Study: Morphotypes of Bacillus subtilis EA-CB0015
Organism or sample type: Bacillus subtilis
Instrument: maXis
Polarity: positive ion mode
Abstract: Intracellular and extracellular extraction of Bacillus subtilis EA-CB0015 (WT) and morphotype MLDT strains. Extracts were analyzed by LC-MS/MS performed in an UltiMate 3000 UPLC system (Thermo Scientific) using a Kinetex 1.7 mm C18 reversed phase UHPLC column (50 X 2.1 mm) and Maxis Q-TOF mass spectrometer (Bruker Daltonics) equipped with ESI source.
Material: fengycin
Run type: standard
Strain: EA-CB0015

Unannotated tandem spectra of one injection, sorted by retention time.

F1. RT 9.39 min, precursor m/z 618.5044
95.0860(31)
109.1040(45)
111.1193(28)
196.2032(25)
239.2346(36)
256.2634(80)
266.2828(1000)
267.2837(144)
269.9371(34)
289.9464(34)
291.9376(27)
320.2952(30)
329.9570(24)
331.9544(42)
351.9615(28)
393.9704(60)
408.4140(24)
413.9695(36)
415.9701(58)
422.4328(23)
455.9911(103)
475.9907(76)
477.9884(93)
494.0031(26)
504.5119(489)
505.5186(143)
540.0041(383)
558.0162(87)

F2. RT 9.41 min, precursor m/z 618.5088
95.0869(44)
97.1031(29)
109.1021(58)
123.1176(21)
156.1726(25)
184.2047(20)
239.2350(52)
256.2625(92)
257.2675(21)
266.2823(1000)
267.2858(176)
268.2904(20)
287.9513(20)
289.9410(22)
329.9557(23)
331.9551(42)
351.9609(31)
393.9724(55)
413.9735(59)
415.9724(56)
455.9829(57)
475.9949(51)
477.9873(133)
504.5118(370)
505.5174(166)
506.5193(33)
540.0065(260)
558.0145(76)

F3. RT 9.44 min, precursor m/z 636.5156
95.0850(17)
97.1030(25)
109.1023(48)
123.1171(30)
137.1322(17)
154.1602(15)
155.1449(17)
158.1574(24)
184.2031(18)
239.2331(38)
256.2620(48)
264.2709(67)
266.2840(534)
267.2874(101)
282.2775(101)
283.2849(21)
284.2937(1000)
285.2972(186)
286.3055(23)
338.3423(21)
394.4036(18)
502.5006(24)
504.5132(228)
505.5148(127)
506.5186(17)
521.5168(17)
522.5250(82)
523.5247(35)

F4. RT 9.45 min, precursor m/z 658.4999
97.1022(31)
106.0490(21)
138.1091(24)
161.1301(20)
165.1223(34)
167.1421(43)
191.9078(24)
223.0898(30)
231.2063(20)
245.2299(40)
256.2598(30)
263.2307(42)
264.2681(35)
282.2721(21)
290.2158(30)
418.3781(43)
470.0397(21)
483.3941(21)
502.5155(36)
542.4967(111)
543.4941(143)
544.4028(37)
544.5041(1000)
545.5117(329)
546.5095(67)
585.4851(22)
602.5095(38)
639.3876(47)

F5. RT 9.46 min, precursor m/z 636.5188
97.1029(25)
109.1026(76)
123.1159(19)
135.1190(16)
154.1610(30)
158.1570(25)
195.1388(16)
228.2258(20)
239.2341(27)
247.2516(17)
256.2616(50)
257.2589(15)
264.2730(45)
265.2696(19)
266.2842(411)
267.2862(81)
268.2961(18)
282.2803(82)
284.2939(1000)
285.2965(219)
286.3030(29)
380.3943(18)
396.3828(22)
502.5043(17)
504.5111(210)
505.5172(109)
522.5216(111)
523.5338(44)

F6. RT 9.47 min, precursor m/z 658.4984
121.1054(25)
169.0518(33)
181.0840(29)
197.0826(25)
198.1957(27)
210.0855(25)
225.0780(26)
257.2662(27)
260.1436(29)
264.2758(25)
280.2549(29)
282.2859(38)
318.2378(33)
381.3878(28)
406.3282(28)
542.5001(145)
543.4863(31)
544.5081(1000)
544.6064(36)
545.5081(347)
546.5103(76)
596.4774(25)
599.4614(28)
600.5273(33)
603.5129(32)
655.5194(46)
656.5132(41)
658.5010(106)

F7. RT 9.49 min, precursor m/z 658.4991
128.1408(18)
142.1271(16)
152.1420(19)
163.1523(21)
173.1343(17)
178.1196(18)
195.1058(16)
203.1100(17)
242.1119(16)
245.2246(24)
264.2686(19)
268.0768(18)
283.2555(18)
299.2625(17)
365.1794(16)
385.1779(17)
418.3566(24)
541.4767(25)
542.4884(32)
543.4886(67)
544.5056(1000)
545.3435(17)
545.5076(342)
546.5105(62)
655.5805(17)
656.5161(20)
656.5645(31)
658.4999(147)

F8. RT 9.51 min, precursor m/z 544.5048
109.1064(53)
127.1155(42)
152.1379(48)
179.1005(77)
180.1729(39)
191.1091(41)
197.0892(42)
235.2047(56)
250.2458(42)
256.9242(54)
261.1311(47)
267.1196(56)
267.2986(52)
274.2689(159)
275.2780(56)
284.2910(39)
307.0862(48)
513.3452(50)
541.4722(122)
542.4899(708)
544.5049(1000)

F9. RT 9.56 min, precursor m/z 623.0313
204.9736(48)
267.2847(59)
269.9364(44)
289.9426(56)
291.9431(61)
310.9939(41)
311.9435(46)
329.9599(50)
331.9532(146)
333.9382(49)
334.9281(39)
351.9595(72)
353.9618(51)
391.9754(40)
393.9700(254)
395.9675(39)
413.9753(200)
415.9696(193)
455.9875(185)
456.9871(50)
457.9783(89)
475.9904(182)
477.9919(404)
540.0077(1000)
541.0089(91)
558.0186(318)
559.0129(73)
623.0344(954)

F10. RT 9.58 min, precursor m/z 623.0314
245.2211(38)
274.9347(52)
287.9442(62)
289.9428(109)
290.9295(49)
291.9380(52)
331.9547(178)
333.9442(54)
351.9636(83)
353.9551(75)
354.9375(49)
391.9733(37)
393.9341(41)
393.9727(197)
413.9755(140)
415.9736(143)
416.9724(49)
455.9843(148)
457.9803(73)
475.9982(168)
477.9910(259)
478.9954(42)
496.0055(40)
540.0081(1000)
541.0089(91)
558.0143(257)
559.0233(68)
623.0334(840)

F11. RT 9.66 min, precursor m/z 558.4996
95.0866(64)
109.1034(55)
111.1175(38)
123.1135(34)
127.1093(36)
137.1315(42)
168.1747(36)
169.1752(34)
182.1918(37)
184.2058(39)
196.2065(34)
228.2308(31)
239.2370(62)
251.1263(31)
256.2638(159)
264.2673(62)
266.2834(1000)
267.2862(245)
268.2812(39)
282.2706(58)
284.2928(789)
285.2979(218)
504.5132(431)
505.5157(170)
506.5107(34)
522.5153(73)
540.4891(78)
556.4766(36)

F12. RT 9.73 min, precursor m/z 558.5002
95.0861(44)
97.1041(19)
109.1023(66)
111.1184(21)
123.1173(37)
137.1333(36)
155.1425(19)
170.1905(17)
184.2055(20)
210.2233(16)
239.2372(38)
249.2538(18)
256.2625(135)
257.2642(16)
266.2832(1000)
267.2876(229)
284.2940(882)
285.2981(176)
408.4199(16)
504.5118(398)
505.5176(149)
506.5189(19)
522.5248(52)
523.5256(18)
540.4874(105)
541.4900(50)
542.4868(33)
558.4966(16)

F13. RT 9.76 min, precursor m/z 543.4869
95.0878(10)
102.0516(7)
132.9956(9)
138.0650(7)
151.1164(6)
163.1577(11)
181.0835(6)
193.0149(8)
195.0912(12)
202.1017(8)
203.0010(7)
248.2053(9)
261.2203(14)
262.2580(6)
267.1262(7)
267.2725(8)
269.2388(6)
274.2805(7)
275.2841(12)
276.2316(8)
293.1742(8)
308.1703(7)
318.0698(6)
352.9770(6)
360.2156(6)
401.2064(7)
541.4723(8)
543.4859(1000)

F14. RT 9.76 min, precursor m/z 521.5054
95.0860(39)
100.0780(20)
109.1011(33)
111.1166(26)
121.1013(27)
123.1164(33)
142.1250(26)
149.1316(20)
153.1251(37)
156.1420(25)
167.1464(20)
228.2314(761)
229.2352(119)
240.2238(22)
247.2443(49)
256.2629(132)
265.2527(80)
266.2602(23)
268.2998(86)
269.3000(23)
282.2773(1000)
283.2823(235)
284.2948(255)
285.2981(45)
294.2757(38)
295.2831(20)
504.5123(22)
521.5124(29)

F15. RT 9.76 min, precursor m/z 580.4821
107.0857(45)
135.1189(31)
149.0972(80)
163.1076(31)
191.1081(50)
199.1512(43)
201.1630(104)
229.1606(183)
230.1538(30)
233.1159(42)
247.1681(88)
248.1709(46)
250.1941(51)
257.1567(111)
266.2809(36)
275.1642(154)
279.1134(29)
281.2906(28)
293.1739(46)
311.1854(32)
517.4581(83)
518.4791(29)
536.5421(40)
544.5049(1000)
545.5092(435)
546.5243(37)
577.5349(103)
578.5339(52)

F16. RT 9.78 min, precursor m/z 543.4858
95.0869(40)
102.0954(31)
179.1415(27)
202.8004(20)
211.0945(43)
232.0304(25)
265.1090(24)
266.2836(25)
274.2741(92)
276.2715(20)
305.1374(120)
323.2097(23)
351.1948(20)
353.1561(23)
354.1997(20)
392.1801(25)
417.1143(21)
520.2104(22)
540.4691(27)
543.4885(1000)

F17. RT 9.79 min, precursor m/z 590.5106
95.0786(61)
109.1033(108)
111.0859(79)
139.1123(63)
163.0697(63)
182.0696(64)
184.1723(66)
221.0769(58)
256.2665(123)
257.2665(55)
266.2841(91)
281.2691(70)
296.2697(67)
309.3217(75)
310.3077(507)
322.2757(53)
332.2431(56)
332.2770(307)
333.2766(103)
335.2327(62)
352.2807(1000)
353.2828(355)
571.5070(90)
574.4923(55)
587.4561(335)
587.5480(147)
588.4486(160)
590.5084(302)

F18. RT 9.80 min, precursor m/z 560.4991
95.0876(43)
98.1010(33)
109.1034(75)
155.1452(38)
163.1490(31)
168.1781(41)
169.0384(31)
184.2036(39)
196.2052(39)
239.2355(73)
240.2344(39)
256.2648(86)
266.2825(1000)
267.2841(209)
282.2796(69)
283.2733(37)
284.2935(679)
285.2960(271)
320.2557(68)
504.5128(402)
505.5252(140)
506.5073(45)
522.5175(68)
540.4901(97)
542.4838(76)
543.4943(39)
558.4805(43)
560.4968(77)

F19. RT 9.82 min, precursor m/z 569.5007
123.0420(64)
123.0968(35)
141.1308(39)
153.0898(31)
155.0661(30)
155.1400(30)
163.1475(29)
217.1959(33)
225.2172(34)
257.2641(33)
274.2355(36)
274.2743(210)
275.2787(38)
282.2818(59)
283.2761(36)
284.2557(38)
284.2889(89)
295.0776(29)
295.1097(29)
297.2527(33)
299.3145(33)
337.1204(30)
340.3361(30)
367.3279(31)
371.1623(32)
506.5212(34)
522.5225(41)
569.4982(1000)

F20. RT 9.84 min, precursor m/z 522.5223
95.0883(11)
97.1006(10)
109.1007(28)
121.1010(18)
141.1290(47)
142.1219(14)
149.1305(11)
169.1625(13)
228.2314(64)
239.2351(18)
247.2400(13)
256.2600(50)
264.2724(11)
265.2567(16)
266.2798(23)
268.2979(147)
270.3153(29)
282.2770(352)
283.2806(77)
284.2345(33)
284.2930(1000)
285.2976(199)
286.3012(20)
502.5064(11)
506.5276(92)
507.5397(20)
520.5137(22)
522.5184(57)

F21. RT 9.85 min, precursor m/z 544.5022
107.0861(16)
111.0852(18)
121.1029(36)
124.0921(21)
134.0837(19)
139.1095(18)
193.0830(24)
256.2631(37)
261.1053(19)
265.2497(22)
268.3100(23)
274.2830(17)
280.2660(19)
285.1335(18)
294.2845(21)
302.2447(26)
305.1294(29)
310.0796(22)
311.2019(20)
369.0017(16)
377.2684(15)
475.1775(18)
478.4956(16)
487.4066(17)
529.5143(20)
542.4103(15)
542.4924(424)
544.5023(1000)

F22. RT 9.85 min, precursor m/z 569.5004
95.0828(105)
141.1270(45)
145.0255(57)
147.1189(42)
162.9063(74)
220.1102(55)
225.0495(44)
238.1169(52)
244.9752(42)
247.2269(47)
253.1125(48)
261.2633(43)
274.2759(242)
275.2870(42)
282.2709(67)
283.2875(103)
284.2947(876)
285.2966(150)
287.3074(47)
296.2935(47)
310.3103(86)
435.2579(46)
506.5375(69)
507.5302(43)
522.5204(225)
566.2538(56)
567.4325(43)
569.5030(1000)

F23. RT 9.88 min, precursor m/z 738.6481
112.1155(23)
133.0213(16)
164.0773(15)
166.1551(19)
171.1448(21)
175.1476(17)
181.0805(29)
191.1230(16)
201.0507(16)
263.1324(20)
280.2639(25)
282.2814(23)
293.1122(16)
305.2187(17)
321.1390(16)
327.1357(18)
369.0399(19)
391.9048(18)
441.2010(16)
457.3749(313)
458.3846(107)
542.4823(17)
544.5073(17)
551.5013(16)
569.2979(19)
583.5454(17)
735.5056(17)
738.6495(1000)

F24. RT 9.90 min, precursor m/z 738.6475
99.0819(17)
128.0700(19)
135.0057(16)
171.1205(18)
171.1503(21)
189.1229(21)
193.1216(20)
205.0882(33)
223.0889(20)
237.1180(18)
246.8531(19)
267.1267(22)
277.1386(19)
285.1237(17)
286.1069(18)
305.1344(28)
311.1554(19)
335.0679(19)
348.3102(20)
371.1936(19)
429.3427(20)
457.3735(238)
458.3770(84)
459.3827(27)
549.3227(19)
698.6331(38)
736.5995(23)
738.6487(1000)

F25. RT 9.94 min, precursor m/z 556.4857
126.9714(46)
135.1198(35)
137.1275(37)
139.0373(39)
140.0570(36)
181.0568(38)
195.0936(54)
199.1692(36)
209.0881(37)
247.2435(46)
251.1081(44)
266.2904(70)
281.1427(35)
282.2783(1000)
283.2557(35)
283.2841(194)
284.2879(68)
304.0000(36)
311.1549(71)
318.2538(184)
319.2506(85)
320.2514(58)
321.2501(43)
371.2216(40)
386.1480(45)
427.0649(40)
520.5046(58)
554.4920(37)

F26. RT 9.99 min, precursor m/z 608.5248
109.1050(26)
111.0467(22)
123.0426(34)
137.0562(27)
153.0565(26)
177.1017(19)
181.0464(57)
191.1087(71)
197.0788(22)
209.1173(1000)
210.0927(24)
210.1217(83)
219.0985(41)
237.1113(951)
238.1175(232)
239.1196(40)
240.1211(22)
255.1297(45)
265.1831(30)
266.2786(23)
293.1717(142)
294.1797(29)
318.3107(20)
337.1187(24)
362.2012(21)
432.8938(19)
507.3991(80)
571.5806(21)

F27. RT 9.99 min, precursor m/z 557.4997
123.0316(64)
123.0830(60)
152.1506(57)
154.9777(58)
175.0420(53)
181.0843(94)
199.9231(50)
202.9823(62)
205.1135(63)
209.1099(49)
212.0691(55)
237.1134(88)
243.0052(52)
256.1248(55)
256.2586(164)
264.2665(77)
271.1156(89)
282.2773(296)
283.2855(79)
284.2940(151)
294.0590(62)
309.1644(51)
321.1346(51)
339.9749(60)
366.1487(56)
368.1744(57)
555.4754(56)
557.4998(1000)

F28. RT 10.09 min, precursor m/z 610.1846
149.0473(190)
167.0561(577)
168.0536(80)
221.0857(253)
223.0833(70)
225.0465(175)
239.0950(998)
240.0955(163)
241.0973(98)
267.0024(121)
281.0488(105)
285.0092(750)
286.0135(254)
287.0076(175)
299.0638(883)
300.0627(295)
303.0179(91)
305.0231(73)
318.2939(104)
344.9745(172)
355.0689(1000)
356.0742(282)
357.0704(188)
359.0244(72)
373.0822(114)
415.0374(110)
418.9943(342)
419.9968(83)

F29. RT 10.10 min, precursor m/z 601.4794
121.0636(8)
123.1162(9)
125.0227(11)
132.1001(8)
189.0543(9)
206.1958(8)
237.1138(7)
249.1427(8)
266.2545(8)
266.2820(13)
273.1269(8)
278.0638(8)
286.8998(8)
296.9798(10)
303.1112(8)
313.1611(7)
321.1695(8)
349.0988(8)
349.2022(45)
359.2541(8)
419.3199(7)
459.3446(11)
473.4279(7)
544.5065(11)
545.4091(7)
599.4613(32)
599.5454(38)
601.4779(1000)

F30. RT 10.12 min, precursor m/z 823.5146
158.9361(6)
202.0104(5)
217.0855(5)
249.1404(6)
279.1201(6)
285.2800(5)
293.1739(5)
296.9249(5)
305.1779(6)
313.1187(6)
425.1331(7)
470.4480(5)
480.2843(6)
487.1316(23)
533.3088(6)
549.3409(9)
599.2583(30)
600.2562(15)
678.5333(6)
699.2681(5)
711.3889(134)
712.3066(6)
712.3821(51)
713.4005(13)
777.5555(6)
819.4670(5)
821.5101(6)
823.5106(1000)

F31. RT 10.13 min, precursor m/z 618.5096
95.0842(181)
115.9679(133)
118.0047(123)
125.0864(173)
153.0514(123)
237.2183(147)
239.2411(108)
266.2821(626)
268.2986(755)
269.3080(205)
269.9382(227)
299.2613(116)
331.9502(216)
337.3192(162)
350.0059(111)
393.9644(222)
413.9752(120)
415.9662(114)
425.2141(108)
455.9811(188)
475.9853(209)
477.9880(405)
504.5066(942)
505.5182(414)
506.5299(123)
540.0060(1000)
558.0157(389)
616.5780(255)

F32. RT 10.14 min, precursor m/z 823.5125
487.1308(9)
532.3146(7)
599.2562(29)
600.2687(11)
711.3887(114)
712.3104(5)
712.3875(67)
713.3961(9)
823.5118(1000)

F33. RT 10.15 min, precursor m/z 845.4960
158.9633(66)
173.1177(42)
182.0804(46)
193.0812(68)
226.9542(54)
241.2337(43)
271.1315(51)
281.1018(54)
305.1701(47)
343.1721(49)
363.1751(45)
394.1180(43)
404.0098(49)
423.8719(49)
438.2131(49)
537.2416(44)
577.4723(48)
621.2691(66)
699.2651(55)
733.3704(271)
734.3735(90)
784.6561(47)
842.6577(43)
843.6627(76)
845.4982(1000)

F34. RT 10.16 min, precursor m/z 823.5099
132.9881(5)
136.9988(5)
237.1074(5)
281.1148(5)
301.9865(6)
319.1982(7)
321.1729(6)
402.3314(6)
407.2564(5)
487.1326(14)
488.1355(8)
532.3045(13)
599.2575(35)
600.2806(12)
611.3588(5)
650.2135(5)
707.5916(6)
711.2369(7)
711.3191(13)
711.3853(176)
712.3925(51)
713.3903(21)
821.5809(5)
821.6923(7)
823.5110(1000)

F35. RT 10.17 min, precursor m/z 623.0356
132.9849(87)
203.0199(105)
209.0768(94)
266.2816(170)
329.9644(85)
331.9521(180)
349.9637(81)
351.9536(125)
393.9318(84)
393.9682(380)
394.9898(89)
413.9688(159)
415.9668(216)
433.9659(82)
455.9842(192)
457.9810(211)
475.9888(368)
477.9860(395)
478.9781(136)
539.9337(90)
540.0093(1000)
541.0056(195)
541.9778(93)
558.0186(257)
586.5223(95)
587.5135(86)
621.4830(152)
623.0314(847)

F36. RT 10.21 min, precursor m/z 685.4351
497.2797(5)
685.4346(1000)

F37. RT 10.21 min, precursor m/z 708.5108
111.1211(20)
237.2276(29)
239.0851(19)
327.0077(19)
367.1661(18)
383.1397(31)
434.1809(19)
439.2010(224)
440.1897(19)
495.2016(37)
495.2644(1000)
496.1869(27)
496.2659(358)
497.2705(46)
551.2312(20)
551.3271(967)
552.3282(433)
553.3221(45)
574.5390(19)
607.3880(815)
608.3929(322)
609.3933(124)
663.3297(21)
663.4478(528)
664.4576(237)
665.4030(23)
665.4578(49)
705.5543(19)

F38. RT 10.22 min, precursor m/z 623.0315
119.0873(77)
125.0956(60)
135.1152(87)
137.0596(57)
195.0985(63)
204.9759(75)
245.2327(75)
245.9331(67)
267.9307(66)
269.9316(63)
287.9425(57)
331.9565(158)
351.9530(90)
391.9799(58)
393.9693(288)
411.9787(113)
413.9719(71)
415.9753(182)
455.1611(65)
455.9738(168)
457.9885(120)
475.9949(184)
477.9908(336)
540.0023(1000)
541.0106(120)
558.0101(283)
621.4792(112)
623.0293(857)

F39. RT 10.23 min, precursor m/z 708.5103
383.1399(25)
439.2015(171)
440.2062(54)
441.2091(12)
495.2640(984)
496.2674(339)
497.2705(44)
551.3268(1000)
552.3303(350)
553.3305(71)
607.3899(756)
608.3068(19)
608.3939(304)
609.3965(71)
663.4526(433)
664.3618(11)
664.4553(179)
665.4606(39)
708.5146(14)

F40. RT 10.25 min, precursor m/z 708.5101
363.1705(13)
383.1425(21)
439.2003(246)
440.2084(64)
495.2643(1000)
496.2686(327)
497.2749(59)
551.1763(10)
551.3265(974)
552.3307(367)
553.3327(72)
554.3377(14)
607.3906(719)
608.3928(308)
609.3953(79)
663.3316(11)
663.4505(409)
664.4559(183)
665.4577(57)
708.5011(10)

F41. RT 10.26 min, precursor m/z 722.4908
439.2019(78)
440.2037(22)
495.2643(420)
496.2675(127)
497.2681(19)
551.3270(396)
552.3305(145)
553.3347(32)
607.3886(283)
608.3930(119)
609.3958(26)
663.4532(151)
664.4573(71)
665.4563(15)
685.4340(1000)
686.4398(54)

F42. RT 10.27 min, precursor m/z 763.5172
97.0768(41)
98.0733(151)
99.0739(74)
100.0786(53)
100.1178(53)
101.0717(1000)
102.0769(85)
132.9924(37)
210.9878(35)
213.1324(34)
239.1110(35)
251.2071(40)
440.2102(46)
552.3179(36)
607.3870(44)
648.2865(72)
662.4725(49)
664.3110(172)
664.3622(45)
665.3443(55)
667.3112(38)
696.3199(52)

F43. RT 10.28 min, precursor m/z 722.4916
383.1428(16)
439.2025(81)
440.2083(26)
495.2650(407)
496.2672(106)
497.2704(17)
551.3278(332)
552.3304(105)
553.3337(19)
607.3902(210)
608.3952(83)
609.4005(25)
663.4534(99)
664.4565(47)
665.4618(12)
685.4352(1000)
686.4376(55)
703.4454(11)

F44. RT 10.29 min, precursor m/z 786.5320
117.1147(17)
122.0714(26)
123.0880(21)
123.8993(15)
124.0882(1000)
125.0825(121)
127.0647(16)
158.9937(14)
198.1435(14)
209.2055(19)
215.0261(14)
251.1347(15)
254.1116(18)
262.0417(17)
399.1914(14)
439.1942(19)
495.2619(51)
551.2502(14)
551.3335(50)
552.3291(33)
607.3920(102)
608.3965(20)
609.4006(17)
663.4518(31)
664.4632(25)
685.4401(18)
715.6313(23)
784.1711(17)

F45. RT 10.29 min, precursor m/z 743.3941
99.0842(67)
107.9683(51)
177.0916(67)
181.0853(50)
194.9996(127)
199.1760(90)
201.0608(58)
233.1101(46)
235.0642(53)
237.1125(49)
253.1047(53)
287.0888(48)
295.1072(53)
345.2946(54)
435.1634(47)
460.4117(58)
507.0056(46)
526.4824(60)
551.5070(71)
685.3585(53)
685.4373(1000)
686.3671(49)
686.4439(542)
687.4335(59)
702.4004(49)
707.3038(46)
740.6876(103)
741.6615(76)

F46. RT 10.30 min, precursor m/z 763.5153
97.0767(44)
98.0717(233)
100.1087(51)
101.0362(47)
101.0720(1000)
103.0800(73)
126.0944(51)
160.1103(44)
195.0045(164)
202.0500(49)
210.0783(44)
275.1050(54)
293.2334(60)
295.0947(44)
324.9632(44)
325.1023(49)
335.2965(54)
341.0237(45)
368.1573(46)
396.3860(52)
423.1834(43)
425.8279(45)
447.2932(44)
537.2368(43)
649.2305(49)
725.6588(47)
759.6178(49)
759.6791(44)

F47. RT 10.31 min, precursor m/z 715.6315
97.1002(56)
118.9732(46)
123.0849(80)
169.0450(46)
169.1330(70)
173.0762(85)
174.1310(52)
188.9835(59)
193.0823(48)
241.9981(55)
267.1216(54)
293.2010(56)
302.2967(46)
315.1867(46)
320.0190(46)
325.0439(48)
443.2331(50)
489.3883(64)
554.3407(70)
584.2513(50)
658.5592(48)
712.5903(90)
712.6231(104)
713.6255(111)
715.6301(1000)

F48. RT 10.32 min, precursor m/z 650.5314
110.1085(51)
123.1206(71)
142.1358(43)
142.1571(177)
155.1433(87)
172.1758(44)
174.1653(54)
179.1826(56)
223.0971(69)
251.0879(47)
256.2629(154)
257.2638(56)
266.2822(924)
267.2841(211)
294.2667(48)
298.3044(66)
299.3066(68)
380.3865(150)
410.4015(84)
504.3976(49)
504.5085(802)
505.5077(70)
506.5217(64)
536.4501(60)
536.5391(1000)
537.5433(224)
538.5466(60)
540.4937(69)

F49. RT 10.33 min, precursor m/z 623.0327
125.9916(137)
179.0562(81)
204.9722(160)
269.9287(90)
287.9423(78)
289.9564(119)
290.9254(90)
291.9312(78)
311.9524(148)
331.9621(192)
333.9468(93)
351.9585(177)
353.9467(97)
393.9746(178)
396.9621(87)
413.9768(151)
415.9700(291)
455.9879(242)
457.9789(109)
475.9816(325)
477.9896(399)
478.9881(108)
540.0109(945)
541.0010(122)
558.0159(354)
559.0152(84)
602.0220(109)
623.0292(1000)

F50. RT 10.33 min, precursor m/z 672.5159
120.9715(54)
133.0635(45)
165.0528(45)
197.0795(46)
253.1418(50)
258.0571(44)
264.0507(43)
267.0724(46)
283.2807(50)
311.1345(45)
369.1315(45)
381.1814(49)
407.0935(54)
430.9759(44)
450.2838(42)
526.4880(83)
538.5214(52)
558.5219(1000)
559.5206(281)
560.4869(43)
560.5249(188)
670.5842(43)

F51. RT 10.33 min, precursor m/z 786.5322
123.0921(129)
124.0878(1000)
125.0888(175)
126.0658(50)
182.0925(39)
194.9918(39)
209.1189(45)
237.1029(40)
246.2308(53)
285.0547(48)
313.2509(38)
335.2520(43)
368.0204(45)
495.2650(128)
497.2599(46)
530.4247(40)
551.3207(180)
552.3350(80)
607.3873(99)
608.3874(88)
609.4022(55)
663.4584(134)
664.4449(42)
